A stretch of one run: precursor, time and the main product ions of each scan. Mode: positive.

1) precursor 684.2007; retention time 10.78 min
MAJOR [>15%]:
115.091,207.032,223.065,225.045,226.054,266.991,281.050,282.048,285.019,299.060,341.013,355.068,356.068,357.071,359.031,360.024,400.982,429.098,430.098,517.067,547.523
MINOR [<15%]:
149.043,162.084,206.128,221.110,241.097,286.998,303.016,342.010,342.994,457.349,497.270,563.507,584.506,585.450,644.498

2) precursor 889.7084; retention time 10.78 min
MAJOR [>15%]:
539.238,889.710
MINOR [<15%]:
124.116,151.142,197.097,279.148,388.235,434.352,477.353,503.231,521.094,540.258,541.209,615.262,616.287,616.516,647.492,659.524,666.342,718.517,721.358,732.377,760.863,773.544,777.601,820.609,823.590,824.593,843.910,847.445,872.720,885.632,886.642,887.466,887.560,887.621

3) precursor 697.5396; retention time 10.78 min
MAJOR [>15%]:
575.493,597.478,598.479,695.446,697.532
MINOR [<15%]:
109.099,113.089,115.079,121.106,143.171,159.970,163.147,190.970,221.225,289.307,291.121,327.225,339.176,408.310,437.341,452.139,467.314,561.460,575.530,576.499,577.502,578.504,599.477,615.440,629.443,633.515,651.316,659.007,659.520,675.456,694.589

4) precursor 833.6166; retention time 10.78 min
MAJOR [>15%]:
239.093,267.088,281.055,285.098,697.529,829.460,830.475,831.609,831.651,833.623
MINOR [<15%]:
193.116,203.067,216.064,221.079,240.092,267.955,283.012,286.092,294.819,295.225,300.291,355.064,357.045,359.044,376.163,391.282,402.971,430.080,661.381,707.511,723.358,773.551,773.579,811.558,830.636,830.689

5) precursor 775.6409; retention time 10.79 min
MAJOR [>15%]:
775.646
MINOR [<15%]:
97.070,117.955,146.931,164.008,178.096,178.120,184.072,195.007,196.016,310.150,317.086,335.188,340.181,365.051,372.086,379.206,384.271,386.262,389.213,405.166,415.229,452.361,475.273,517.330,521.370,523.391,535.281,552.327,575.484,611.461,648.113,705.541,735.486,756.558,773.558

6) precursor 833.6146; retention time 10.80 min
MAJOR [>15%]:
267.088,285.093,286.098,697.544,773.600,831.623,833.614
MINOR [<15%]:
97.098,147.062,214.166,221.084,221.111,225.109,233.078,234.057,239.092,241.988,249.082,257.102,268.090,299.057,303.110,317.012,318.228,355.080,357.056,416.103,423.176,604.954,661.478,721.485,722.524,830.645,831.417,831.533,831.584

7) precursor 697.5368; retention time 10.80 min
MAJOR [>15%]:
433.239,575.478,575.509,576.482,597.491,695.468,697.540
MINOR [<15%]:
126.961,135.970,149.136,161.124,167.141,183.100,233.072,239.245,282.304,322.696,375.232,377.314,409.152,450.978,471.269,515.382,577.515,577.553,597.430,598.504,599.479,599.515,629.497,633.607,635.979,659.854,660.021,694.455,695.589

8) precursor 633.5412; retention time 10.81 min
MAJOR [>15%]:
633.539
MINOR [<15%]:
171.025,174.093,183.095,202.158,218.967,233.077,243.923,373.100,377.002,431.198,437.300,551.375,567.203,590.004,630.524,631.451,631.531,631.627

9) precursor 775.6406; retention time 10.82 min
MAJOR [>15%]:
775.641
MINOR [<15%]:
135.117,163.999,184.073,219.130,227.062,246.190,278.137,282.114,307.184,360.171,379.254,405.352,440.206,457.276,462.206,481.286,580.530,601.421,616.506,637.469,638.504,664.519,672.978,693.000,714.570,727.535,734.419,735.517,736.486,772.128,772.437,772.634,773.485,773.581,773.659

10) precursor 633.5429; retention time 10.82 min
MAJOR [>15%]:
633.540
MINOR [<15%]:
133.103,158.148,235.096,239.059,252.108,348.280,383.310,416.237,421.333,483.120,490.379,520.980,566.379,571.385,571.464,585.392,591.038,614.374,628.235,628.764,630.295,631.397,631.502,631.598,631.694

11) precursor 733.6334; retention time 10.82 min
MAJOR [>15%]:
731.549,733.632
MINOR [<15%]:
155.080,162.971,174.092,226.949,261.177,274.228,297.165,305.164,306.267,333.176,339.162,349.199,385.046,415.431,425.204,433.309,435.323,436.316,470.433,482.308,529.162,553.237,574.487,575.400,577.915,623.372,654.031,670.469,689.368,698.520,729.604,731.458,731.611,731.662

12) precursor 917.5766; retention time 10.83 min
MAJOR [>15%]:
280.172,388.214,503.217,521.279,553.260,565.121,565.221,565.267,566.251,579.198,579.279,580.279,581.250,607.257,608.262,608.349,639.269,639.322,639.427,640.291,640.475,641.295,698.980,748.376,749.653,781.179,800.528,847.713,858.578,885.551,886.547,886.572,912.535,914.553,914.665,915.712

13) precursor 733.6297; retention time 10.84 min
MAJOR [>15%]:
731.559,733.626
MINOR [<15%]:
188.997,192.004,193.125,215.103,225.051,236.174,236.192,275.178,308.099,312.277,319.050,340.165,364.192,373.243,393.266,419.232,449.207,489.282,494.993,538.488,569.501,590.528,617.549,620.409,645.404,668.589,676.589,692.989,694.985,697.558,730.448,730.567,731.464,731.503

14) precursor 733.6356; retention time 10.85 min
MAJOR [>15%]:
133.970,163.148,168.079,184.073,187.122,195.017,247.133,255.058,263.242,283.974,314.271,335.138,348.189,384.346,435.328,436.325,477.240,482.225,533.434,537.482,549.467,575.503,595.480,617.525,619.427,627.444,655.495,663.598,664.495,668.001,669.449,698.541,730.560,730.625,731.450,731.571

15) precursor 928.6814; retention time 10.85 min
MAJOR [>15%]:
207.123,758.569,925.683,925.725,926.546,926.613,928.692
MINOR [<15%]:
241.134,261.112,272.171,293.095,318.141,325.215,330.993,351.210,360.158,362.145,362.195,441.029,464.238,516.296,581.395,593.041,593.567,597.238,598.234,609.396,650.267,683.309,818.433,841.628,868.699,924.704,925.537,925.594,926.715

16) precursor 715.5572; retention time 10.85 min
MAJOR [>15%]:
124.937,149.064,155.016,195.015,196.017,241.144,242.059,256.191,260.047,361.163,402.157,419.207,437.202,487.003,497.287,497.394,498.399,532.499,537.272,592.057,592.521,597.449,614.328,623.521,633.533,644.583,647.305,683.530,684.522,686.504,689.484,711.673,712.382,713.405,713.518,713.651

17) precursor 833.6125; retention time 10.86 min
MAJOR [>15%]:
133.973,151.027,193.094,237.074,265.068,267.078,273.976,286.088,427.169,551.504,633.093,676.576,702.482,765.327,783.567,787.557,830.182,831.535,831.592,833.604
MINOR [<15%]:
173.082,233.116,239.088,244.108,250.082,274.135,345.194,379.208,391.296,395.207,419.247,429.087,573.485,575.347,622.430,829.469

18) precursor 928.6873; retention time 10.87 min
MAJOR [>15%]:
280.114,462.301,925.713,926.739,928.680
MINOR [<15%]:
106.955,198.973,211.146,259.115,270.142,277.146,317.165,334.127,335.200,362.148,362.170,369.173,376.279,380.225,382.227,476.344,540.253,592.176,614.500,624.323,648.291,669.458,683.237,870.593,920.126,924.738,925.550,925.633,926.550,926.668,926.820

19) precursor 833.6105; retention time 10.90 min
MAJOR [>15%]:
267.083,283.083,301.139,552.358,620.612,792.832,831.588,831.637,833.616
MINOR [<15%]:
159.080,173.080,205.036,213.069,221.077,235.064,244.030,249.067,249.109,255.157,260.150,266.072,266.943,270.116,285.089,299.068,395.217,573.493,721.452,721.575,723.487,730.477,745.603,763.501,773.595,830.559,830.677

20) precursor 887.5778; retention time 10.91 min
MAJOR [>15%]:
887.569
MINOR [<15%]:
146.979,339.116,463.229,515.257,575.510,590.501,591.257,593.307,692.521,705.503,761.440,787.686,807.986,817.288,848.978,883.780,884.654

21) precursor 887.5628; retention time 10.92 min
MAJOR [>15%]:
887.574
MINOR [<15%]:
138.090,204.082,217.107,221.162,288.044,295.061,300.043,425.949,431.260,433.135,446.441,474.190,517.262,592.257,593.293,608.283,610.263,620.466,622.375,656.435,660.363,673.601,722.378,737.688,749.612,762.510,819.550,827.539,828.559,855.642,856.633,870.576,870.625,884.921,885.611

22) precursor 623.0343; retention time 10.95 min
MAJOR [>15%]:
135.038,141.013,188.003,210.990,269.931,270.915,288.930,331.946,333.941,371.964,393.961,396.006,396.960,413.966,414.948,455.993,457.986,475.986,477.984,478.051,540.010,540.998,558.004
MINOR [<15%]:
248.977,266.017,289.937,290.920,312.010,329.897,352.279,376.227,381.799,395.892,436.948,456.909,557.960

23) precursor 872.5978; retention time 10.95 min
MAJOR [>15%]:
95.078,117.064,146.977,185.057,228.127,237.101,249.998,283.020,317.279,363.164,364.170,377.162,476.350,498.351,521.408,533.153,592.290,592.509,593.213,593.259,593.295,593.447,594.264,595.260,610.979,709.649,733.453,737.248,739.417,767.035,825.422,844.492,855.638,868.639,869.533,869.610

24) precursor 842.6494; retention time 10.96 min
MAJOR [>15%]:
267.019,278.054,299.213,503.257,505.257,521.263,564.236,565.238,565.269,566.259,840.440,840.591,842.649
MINOR [<15%]:
115.970,167.984,280.891,391.193,456.136,478.326,497.376,502.243,506.236,515.324,563.679,566.786,579.536,589.357,595.011,603.483,616.395,647.041,677.432,730.545,777.051,798.974,839.651

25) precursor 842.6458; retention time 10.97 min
MAJOR [>15%]:
503.242,565.250,840.629,842.651
MINOR [<15%]:
146.985,159.137,187.057,238.139,249.104,261.018,330.901,399.239,446.731,461.367,473.146,477.314,487.218,490.363,504.249,521.258,566.238,566.353,567.457,632.402,672.913,715.002,731.519,759.555,776.646,778.646,822.899,840.341,840.385,840.483,840.532,840.686

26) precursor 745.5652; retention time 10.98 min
MAJOR [>15%]:
133.993,194.961,194.999,245.136,366.195,379.196,380.206,414.239,451.287,458.255,461.188,470.367,489.270,542.948,551.470,570.937,574.452,575.520,608.465,633.141,633.427,633.483,634.421,635.457,636.967,676.426,678.598,700.383,701.568,725.700,741.468,742.474,743.350,743.401,743.530,743.633

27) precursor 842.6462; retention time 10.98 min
MAJOR [>15%]:
504.230,565.241,566.254,730.489,730.528,840.611,842.647
MINOR [<15%]:
173.163,176.913,252.174,267.037,291.146,337.137,391.272,417.272,422.263,458.978,503.198,503.253,521.245,522.256,551.979,564.210,566.116,567.233,567.265,568.263,618.363,731.499,732.523,734.475,753.963,826.397,839.472,839.649,840.429

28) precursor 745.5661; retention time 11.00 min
MAJOR [>15%]:
195.013,521.295,633.447,745.575
MINOR [<15%]:
124.942,151.039,195.039,239.234,255.081,267.158,279.153,288.261,319.169,335.230,351.221,365.195,372.227,383.320,405.003,450.257,465.229,533.300,551.480,591.719,603.201,634.450,635.453,661.428,724.818,725.148,725.513,741.351,742.541,743.443,743.530,743.786

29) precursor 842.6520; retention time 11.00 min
MAJOR [>15%]:
173.072,223.024,267.028,323.175,359.181,376.252,406.275,477.318,503.156,503.233,503.393,504.139,504.239,565.241,566.230,567.254,587.474,604.416,604.467,641.548,727.390,728.515,730.510,731.485,758.923,761.973,793.461,839.393,839.627,840.499,840.606
MINOR [<15%]:
182.118,214.076,417.365,734.515,841.138

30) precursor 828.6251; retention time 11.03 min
MAJOR [>15%]:
194.123,391.291,392.280,575.429,826.443,828.628
MINOR [<15%]:
135.111,139.094,179.116,207.137,208.147,279.146,286.974,300.073,301.211,321.207,363.284,374.267,378.271,392.319,407.263,414.947,448.316,474.175,545.429,565.402,578.449,610.461,627.534,672.148,716.491,737.573,745.582,756.595,770.983,825.645

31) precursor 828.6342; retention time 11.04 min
MAJOR [>15%]:
194.127,207.136,378.265,391.278,463.298,575.427,826.459,828.623
MINOR [<15%]:
111.035,135.119,166.100,195.001,223.143,229.134,240.172,269.164,301.108,315.182,330.179,347.202,349.172,349.237,378.217,378.299,379.281,388.166,391.333,398.185,465.382,473.134,523.382,576.422,577.419,610.458,695.391,760.461

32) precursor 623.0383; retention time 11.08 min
MAJOR [>15%]:
393.973,475.996,540.013,558.007,623.041
MINOR [<15%]:
109.095,123.112,156.989,204.979,224.957,226.983,229.916,268.999,331.951,334.921,336.964,351.958,395.957,413.965,414.965,415.964,455.983,457.984,477.005,477.975,478.008,478.774,540.347,541.029,555.245,555.412,559.034,564.192,602.014,620.420,621.438

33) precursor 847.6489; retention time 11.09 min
MAJOR [>15%]:
109.100,122.062,133.104,167.058,184.078,225.086,239.091,258.994,273.163,310.235,334.224,355.063,466.367,520.337,707.789,731.538,732.527,733.483,734.506,763.509,780.504,788.583,802.577,821.559,821.934,843.541,843.573,843.630,843.757,843.979,844.436,844.500,844.668,844.717,845.562,845.678

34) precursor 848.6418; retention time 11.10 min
MAJOR [>15%]:
122.055,133.060,146.980,180.965,189.092,231.021,235.162,244.031,281.093,313.200,337.252,355.068,463.287,487.144,604.438,606.344,630.447,675.466,704.717,705.460,708.603,721.503,734.025,734.519,735.513,788.608,802.557,823.408,844.659,845.628,845.674,846.572,846.618,846.659,846.724,848.649

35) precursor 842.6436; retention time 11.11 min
MAJOR [>15%]:
840.638,842.647
MINOR [<15%]:
112.101,124.083,137.137,209.024,217.111,231.225,240.223,285.181,301.013,362.145,378.262,411.257,416.391,417.317,431.522,437.312,442.028,566.270,598.396,617.509,630.408,649.496,712.667,730.502,730.533,731.526,731.669,734.578,774.680,776.516,777.576,799.582,823.059,840.463

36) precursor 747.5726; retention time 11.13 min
MAJOR [>15%]:
633.431,745.564,747.575
MINOR [<15%]:
137.131,148.977,152.147,195.000,219.152,234.984,240.240,265.132,265.247,319.222,331.187,337.250,348.162,475.187,491.375,503.291,521.312,523.314,524.324,551.513,581.426,622.012,634.445,635.438,636.446,676.226,682.620,699.441,728.673,730.591,743.534,744.454,744.556

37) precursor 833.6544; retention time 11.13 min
MAJOR [>15%]:
535.388,829.631,831.627
MINOR [<15%]:
133.970,165.066,244.215,263.240,265.143,318.126,319.224,349.231,415.323,416.247,423.136,435.296,471.373,481.398,522.389,530.320,576.386,577.385,577.424,613.478,614.493,633.021,720.954,727.951,745.597,762.706,765.551,784.451,786.618,829.446,830.475,831.387,831.554

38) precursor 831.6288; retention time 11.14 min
MAJOR [>15%]:
146.050,221.106,277.254,762.616,829.673,831.630
MINOR [<15%]:
120.964,153.022,244.029,291.128,319.168,391.266,471.335,477.303,510.990,518.299,575.351,577.034,585.554,613.391,639.401,685.550,698.526,701.414,747.550,761.475,762.522,762.662,763.573,764.612,769.619,800.410,828.448,828.602,829.083,829.468

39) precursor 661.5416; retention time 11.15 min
MAJOR [>15%]:
123.089,333.212,363.277,546.215,572.506,591.472,591.503,592.498,594.088,596.522,659.552,661.534
MINOR [<15%]:
154.995,189.155,190.036,244.106,269.008,273.069,361.195,364.298,365.332,379.334,425.061,461.353,538.433,563.502,588.469,593.440,601.103,614.455,649.402,652.807,658.520,659.314,659.354,659.675

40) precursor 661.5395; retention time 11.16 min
MAJOR [>15%]:
661.544
MINOR [<15%]:
115.963,216.048,350.246,424.995,485.668,521.360,527.252,583.335,591.474,591.518,621.008,659.072,659.511,659.561

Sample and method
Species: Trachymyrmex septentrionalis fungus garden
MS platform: maXis
Study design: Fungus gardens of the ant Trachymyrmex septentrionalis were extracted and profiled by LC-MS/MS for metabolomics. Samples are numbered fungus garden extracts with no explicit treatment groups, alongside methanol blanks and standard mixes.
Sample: material: fungus garden; extract: DCM:MeOH 2:1; method: C18 UHPLC, maXis Q-TOF ESI
Study: 20180213 NSF FGA metadata MassIVE
